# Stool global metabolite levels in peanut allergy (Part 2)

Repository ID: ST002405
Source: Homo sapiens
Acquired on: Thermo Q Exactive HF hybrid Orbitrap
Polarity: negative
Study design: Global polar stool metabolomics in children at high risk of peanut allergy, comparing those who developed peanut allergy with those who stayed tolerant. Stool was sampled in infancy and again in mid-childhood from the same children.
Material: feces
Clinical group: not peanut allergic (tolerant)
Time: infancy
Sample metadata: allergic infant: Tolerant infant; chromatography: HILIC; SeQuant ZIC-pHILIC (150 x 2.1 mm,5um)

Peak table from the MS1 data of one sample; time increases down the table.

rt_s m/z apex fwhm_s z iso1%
582 262.0390 7.9e4 14 - -
582 137.9858 5.4e4 12 - -
582 86.0361 4.8e4 6 - -
582 122.0240 4.1e4 20 - -
583 207.0506 2.4e5 23 1 7
583 173.0815 2.1e5 12 1 7
583 396.1511 1.8e5 12 1 16
583 250.0754 1.1e5 14 - -
583 577.2357 1.0e5 18 - -
583 316.1513 9.2e4 49 - -
583 175.1033 9.1e4 10 - -
583 302.1357 8.2e4 58 - -
583 288.1143 6.8e4 15 - -
583 373.1728 6.5e4 33 - -
583 423.1620 5.8e4 12 - -
583 289.1406 5.7e4 17 - -
583 267.0908 5.6e4 13 - -
583 286.1886 5.5e4 18 - -
583 135.0579 4.1e4 12 - -
583 292.1665 4.1e4 17 - -
584 433.1139 1.3e5 17 - -
584 332.1462 6.1e4 26 - -
584 428.1408 5.3e4 14 - -
584 196.0723 5.3e4 17 - -
584 344.0403 4.2e4 13 - -
584 94.9632 4.1e4 24 - -
586 215.0670 2.2e5 17 - -
586 167.0205 2.1e5 11 - -
586 244.0822 1.3e5 13 - -
586 301.1041 9.9e4 31 1 15
586 147.0405 9.2e4 14 - -
587 163.0608 2.5e5 16 1 7
587 278.0702 4.7e4 20 1 30
587 145.0500 4.6e4 63 - -
587 233.1036 4.5e4 28 - -
587 117.0549 4.1e4 15 - -
589 100.0394 2.8e5 19 - -
589 243.0985 9.4e4 19 - -
589 315.2037 5.6e4 35 - -
590 165.0009 2.3e5 6 - -
590 220.0823 2.0e5 21 1 12
590 384.1145 8.6e4 11 - -
590 321.1679 7.5e4 18 - -
590 513.1938 6.3e4 12 - -
590 80.0106 5.6e4 136 - -
590 165.0195 5.2e4 17 - -
590 387.2248 5.2e4 19 - -
590 382.0811 5.1e4 19 - -
590 393.0940 4.6e4 16 - -
592 361.1253 2.0e5 16 1 13
592 377.1565 1.9e5 26 1 16
592 291.0657 1.8e5 13 1 13
592 337.0778 1.1e5 17 1 31
592 313.0565 7.2e4 23 - -
592 159.0294 4.9e4 17 - -
592 281.0885 4.8e4 17 - -
593 221.0452 2.9e5 12 1 12
593 339.0739 1.8e5 12 - -
593 222.0980 1.5e5 14 - -
593 213.0877 1.1e5 13 - -
593 199.1698 9.4e4 162 1 10
593 158.0817 6.7e4 29 - -
593 458.1514 5.7e4 11 - -
593 91.0390 5.6e4 38 - -
593 373.2092 5.5e4 22 - -
593 113.0235 5.3e4 19 - -
593 147.0293 5.0e4 14 - -
593 117.0185 5.0e4 21 - -
593 164.5379 4.8e4 12 - -
593 175.0245 4.7e4 32 - -
593 359.1708 4.7e4 19 - -
593 164.0712 4.6e4 58 - -
593 359.1570 4.4e4 59 - -
593 165.5441 4.4e4 12 - -
593 372.2256 4.1e4 18 - -
595 229.1191 3.0e5 14 1 10
595 258.1822 2.2e5 17 1 12
595 193.0712 5.7e4 19 - -
595 103.9979 5.0e4 30 - -
595 115.0392 4.6e4 35 - -
595 370.1255 4.5e4 16 - -
595 259.0571 4.4e4 15 - -
595 227.0407 4.0e4 12 - -
597 289.1042 2.4e5 14 1 10
597 331.0882 1.8e5 11 - -
597 158.1181 1.4e5 14 - -
597 151.0394 7.5e4 37 - -
597 131.0343 6.4e4 28 - -
597 133.0863 5.4e4 39 - -
597 158.0450 4.6e4 16 - -
597 140.0346 4.5e4 13 - -
598 114.0551 2.6e5 18 - -
598 165.0771 2.5e5 14 1 11
598 400.1458 2.3e5 18 1 16
598 85.0283 2.2e5 15 - -
598 220.1784 1.7e5 43 - -
598 290.0857 1.6e5 14 - -
598 370.1354 1.5e5 14 - -
598 171.1385 1.1e5 44 - -
598 169.0111 7.3e4 14 - -
598 201.0763 6.7e4 14 - -
598 203.0919 6.4e4 11 - -
598 145.1054 6.2e4 11 - -
598 99.0442 5.9e4 17 - -
598 235.1701 5.8e4 129 - -
598 87.0078 5.5e4 9 - -
598 92.0206 4.5e4 20 - -
598 143.0707 4.1e4 33 - -
598 193.0349 4.1e4 27 - -
600 345.1037 1.5e5 18 - -
600 382.1352 1.5e5 15 1 15
600 323.0793 8.6e4 12 - -
600 351.2132 8.1e4 8 - -
600 111.0191 7.4e4 24 - -
600 160.0609 7.3e4 13 - -
600 277.0865 7.0e4 14 - -
600 229.1301 6.9e4 16 - -
600 113.0235 5.8e4 18 - -
600 74.9897 5.5e4 77 - -
600 83.0127 5.0e4 12 - -
600 98.0237 4.8e4 27 - -
600 548.1832 4.7e4 15 - -
600 261.0551 4.4e4 15 - -
600 206.0490 4.4e4 15 - -
600 250.0954 4.1e4 18 - -
601 188.0560 2.7e5 13 1 8
601 236.0674 2.2e5 15 1 9
601 142.0503 1.6e5 24 - -
601 123.9013 7.9e4 24 - -
601 232.0936 7.8e4 47 - -
601 128.0710 6.8e4 17 - -
601 316.1149 5.8e4 19 - -
601 140.0348 5.8e4 8 - -
601 103.0391 5.1e4 35 - -
601 75.0075 5.0e4 24 - -
601 228.0875 4.1e4 15 - -
601 193.0715 4.1e4 10 - -
601 322.1141 4.0e4 15 - -
602 191.0556 2.3e5 33 1 10
602 145.0612 1.7e5 15 - -
602 188.0923 1.3e5 12 - -
602 183.0769 8.8e4 13 - -
602 123.9007 6.9e4 13 - -
602 143.0454 6.8e4 18 - -
602 273.1094 5.8e4 31 - -
602 202.0352 4.9e4 23 - -
602 194.0430 4.9e4 12 - -
602 179.1000 4.8e4 18 - -
602 179.0133 4.1e4 16 - -
602 185.0451 4.1e4 12 - -
604 173.0927 3.5e5 13 - -
604 346.1619 2.1e5 15 1 11
604 212.0672 2.0e5 15 1 8
604 353.0894 8.9e4 18 - -
604 202.0827 7.2e4 18 - -
604 369.0822 5.8e4 18 - -
604 131.0342 4.6e4 22 - -
604 345.2144 4.3e4 28 - -
606 161.0450 1.7e5 14 - -
606 101.0233 1.2e5 9 - -
606 347.1093 1.0e5 16 1 19
606 88.0394 6.4e4 13 - -
606 143.0456 5.4e4 7 - -
606 261.0728 5.0e4 30 - -
606 260.1140 4.5e4 8 - -
606 337.0948 4.4e4 12 - -
607 271.0935 6.5e4 17 - -
607 179.0984 6.4e4 25 - -
608 248.0774 1.6e5 13 - -
608 359.1195 6.8e4 16 - -
610 215.0324 2.2e5 11 - -
610 189.0400 1.7e5 14 - -
610 298.0696 1.0e5 10 - -
610 212.0561 8.9e4 14 - -
610 217.0293 6.3e4 11 - -
610 367.1053 6.0e4 13 - -
610 348.1775 5.2e4 16 - -
610 418.1119 5.0e4 17 - -
610 182.0678 4.5e4 16 - -
610 132.8671 4.5e4 6 - -
611 246.0981 5.2e4 15 - -
611 248.0332 4.8e4 12 - -
613 412.1096 7.3e4 15 - -
613 111.0077 7.0e4 14 - -
613 122.0712 4.1e4 4 - -
614 259.0935 2.1e5 11 1 12
614 371.0828 1.9e5 11 1 16
614 275.0885 1.1e5 18 1 13
614 111.0080 7.9e4 14 - -
614 454.1200 7.8e4 11 - -
614 244.1664 6.9e4 11 - -
614 94.0287 5.3e4 27 - -
614 103.0391 4.6e4 26 - -
614 92.0206 4.3e4 30 - -
616 230.0668 1.1e5 18 1 13
616 229.0021 9.7e4 15 - -
616 240.0623 6.5e4 11 - -
616 574.1626 6.4e4 13 1 26
616 132.8670 6.0e4 6 - -
616 728.2722 5.6e4 14 1 38
616 216.0329 5.3e4 13 - -
616 91.0390 5.0e4 23 - -
616 357.0676 4.7e4 11 - -
617 201.1240 3.5e5 15 1 8
617 295.1046 1.9e5 15 1 13
617 130.0218 1.4e5 16 1 17
617 383.0464 1.2e5 11 - -
617 234.0616 6.4e4 29 - -
617 94.0289 4.8e4 10 - -
617 394.0988 4.8e4 9 - -
618 176.5612 1.9e5 26 - -
618 264.0548 1.5e5 12 - -
618 313.1403 9.2e4 16 1 17
618 96.9858 7.1e4 17 - -
620 166.0616 2.5e5 12 1 10
620 122.0716 1.1e5 11 - -
620 148.0610 7.8e4 11 - -
620 191.0669 7.4e4 24 - -
620 129.0447 6.3e4 12 - -
620 94.9963 4.1e4 46 - -
621 147.0292 7.3e4 21 - -
622 115.0757 1.3e5 19 - -
622 280.1037 1.1e5 32 1 12
622 142.0502 6.3e4 20 - -
622 311.1175 5.8e4 15 - -
622 343.1244 5.0e4 34 - -
622 274.1048 4.1e4 13 - -
623 95.9791 8.8e4 64 - -
623 87.0077 6.0e4 19 - -
623 133.0862 5.2e4 9 - -
623 119.0342 4.7e4 8 - -
625 623.2428 7.4e4 19 1 28
625 249.0979 7.2e4 22 - -
625 280.0496 5.0e4 17 - -
625 256.1301 4.4e4 15 - -
626 189.0764 1.5e5 14 - -
626 187.1084 4.3e4 13 - -
627 278.0880 1.6e5 31 1 12
627 146.0452 1.6e5 12 - -
627 123.9013 1.0e5 34 - -
627 114.0552 8.5e4 15 - -
627 209.0122 4.3e4 16 - -
627 250.9696 4.2e4 22 - -
629 209.0452 1.6e5 12 1 12
629 88.0394 6.3e4 8 - -
629 359.1709 6.2e4 12 - -
629 132.8672 5.6e4 13 - -
629 330.0806 5.5e4 15 - -
629 227.1284 5.1e4 34 - -
629 135.0445 5.0e4 47 - -
629 94.9628 4.5e4 28 - -
630 181.0712 1.4e5 19 - -
630 175.0719 9.5e4 18 - -
630 248.9727 7.7e4 21 - -
630 194.0321 6.9e4 18 - -
630 199.0720 5.3e4 15 - -
630 237.0435 4.9e4 17 - -
630 117.0185 4.4e4 32 - -
630 257.0777 4.2e4 12 - -
631 115.0028 1.8e5 19 - -
631 187.0244 1.5e5 13 - -
631 277.0500 1.3e5 16 1 13
633 205.0350 1.7e5 13 1 10
633 114.0551 8.1e4 5 - -
633 234.0438 7.1e4 15 - -
633 131.0342 4.2e4 23 - -
633 98.0237 4.2e4 29 - -
634 90.9703 2.7e5 116 - -
634 256.0495 4.6e4 37 - -
636 237.0359 7.8e4 9 - -
636 384.1145 6.5e4 12 - -
636 98.9660 4.1e4 16 - -
637 303.0621 2.3e5 16 1 14
637 276.0724 2.2e5 13 1 9
637 246.0616 1.7e5 13 1 11
637 163.0607 1.3e5 25 - -
637 296.0885 9.9e4 14 - -
637 250.0930 9.4e4 33 1 24
637 196.0220 8.3e4 11 - -
637 239.1146 7.1e4 12 - -
637 258.0229 5.8e4 12 - -
637 92.0206 5.5e4 29 - -
637 129.0549 5.2e4 64 - -
637 166.9570 5.1e4 19 - -
637 359.1569 4.8e4 28 - -
637 93.0003 4.2e4 49 - -
637 94.9960 4.2e4 19 - -
638 128.0345 2.8e5 17 - -
638 187.0607 6.8e4 18 - -
638 74.9926 6.7e4 82 - -
638 133.0862 5.1e4 14 - -
638 111.0190 4.8e4 21 - -
640 173.9991 1.5e5 9 - -
640 115.0755 1.3e5 60 - -
640 114.0552 7.8e4 37 - -
641 144.9748 3.4e5 183 - -
641 87.0076 6.4e4 15 - -
641 91.0389 5.3e4 29 - -
641 539.2096 5.0e4 23 - -
641 189.0875 4.3e4 12 - -
642 252.0513 1.6e5 14 - -
642 203.1032 1.0e5 15 - -
642 103.9980 5.1e4 46 - -
642 165.0774 4.7e4 5 - -
642 103.0390 4.0e4 25 - -
643 327.1296 2.2e5 19 1 12
643 172.0611 6.6e4 20 - -
643 111.0191 5.8e4 27 - -
643 300.3525 5.4e4 12 - -
643 324.1202 4.1e4 15 - -
645 377.1202 1.1e5 21 - -
645 345.1040 7.0e4 19 - -
645 272.0888 6.4e4 23 - -
645 353.0895 6.2e4 19 - -
645 230.0126 5.6e4 17 - -
647 115.0755 1.3e5 30 - -
647 147.0293 1.1e5 16 - -
647 95.9792 7.2e4 26 - -
647 593.2422 4.3e4 19 - -
647 165.0787 4.2e4 10 - -
647 133.0863 4.1e4 17 - -
648 220.0821 1.3e5 21 - -
648 339.0931 6.8e4 39 - -
648 222.0615 5.6e4 17 - -
648 294.0831 5.4e4 21 - -
648 96.9764 4.1e4 11 - -
650 135.0444 4.2e4 14 - -
651 359.1195 3.4e5 41 1 10
651 207.0329 2.0e5 14 - -
651 405.1512 1.9e5 14 1 19
651 462.1730 1.9e5 15 1 19
651 333.0940 1.5e5 18 - -
651 141.0162 1.1e5 22 - -
651 237.0613 1.1e5 54 - -
651 339.1420 1.0e5 16 - -
651 464.1882 9.4e4 15 - -
651 218.0777 7.8e4 15 - -
651 189.0764 7.7e4 12 - -
651 206.0667 6.1e4 19 - -
651 155.0091 5.9e4 12 - -
651 255.0716 5.8e4 18 - -
651 190.0353 5.8e4 15 - -
651 112.9871 5.7e4 12 - -
651 118.0266 5.5e4 7 - -
651 111.0191 5.1e4 24 - -
651 312.0950 4.9e4 12 - -
651 281.0875 4.4e4 33 - -
652 119.0341 3.2e5 19 - -
652 215.0324 3.1e5 16 1 6
652 209.0662 3.0e5 15 1 7
652 367.1051 2.4e5 20 1 13
652 258.0617 1.5e5 16 1 14
652 244.1664 1.3e5 16 1 15
652 275.1248 1.0e5 15 - -
652 210.0403 5.9e4 11 - -
652 200.0563 5.7e4 21 - -
652 90.0265 5.5e4 24 - -
652 280.0825 5.3e4 21 - -
654 325.0774 1.1e5 19 1 13
654 366.1089 6.4e4 22 - -
654 118.0731 6.0e4 17 - -
654 117.0185 4.3e4 21 - -
654 259.0130 4.3e4 14 - -
656 87.0076 1.3e5 43 - -
656 256.2028 4.1e4 40 - -
657 139.9838 2.9e5 14 - -
657 123.0606 2.4e5 13 - -
657 303.1248 6.8e4 12 - -
657 130.0501 4.3e4 17 - -
659 334.1254 1.8e5 16 1 11
659 325.1139 1.6e5 39 1 15
659 343.1365 5.3e4 14 - -
659 258.1455 5.2e4 17 - -
659 349.1613 4.2e4 19 - -
660 131.0342 3.4e5 24 - -
660 254.0668 3.3e5 16 - -
660 251.0772 2.7e5 20 1 9
660 101.0598 1.7e5 11 - -
660 153.0187 6.7e4 19 - -
660 95.9792 5.5e4 7 - -
661 189.0624 7.1e4 15 - -
663 208.0458 3.2e5 14 - -
663 280.1038 1.1e5 20 - -
663 202.0353 1.0e5 28 - -
663 138.0190 7.6e4 10 - -
663 91.0388 5.5e4 27 - -
664 162.0766 2.1e5 15 - -
664 126.0552 2.1e5 14 - -
664 549.2052 1.9e5 14 1 20
664 166.0537 1.4e5 23 - -
664 196.0538 1.0e5 30 - -
664 226.0387 7.6e4 21 - -
664 129.0551 6.1e4 26 - -
664 115.0391 5.8e4 15 - -
664 274.0987 5.7e4 14 - -
664 414.1628 5.6e4 14 - -
664 124.0062 5.5e4 7 - -
664 342.1405 4.6e4 10 - -
664 158.0453 4.2e4 22 - -
666 202.0829 8.7e4 21 - -
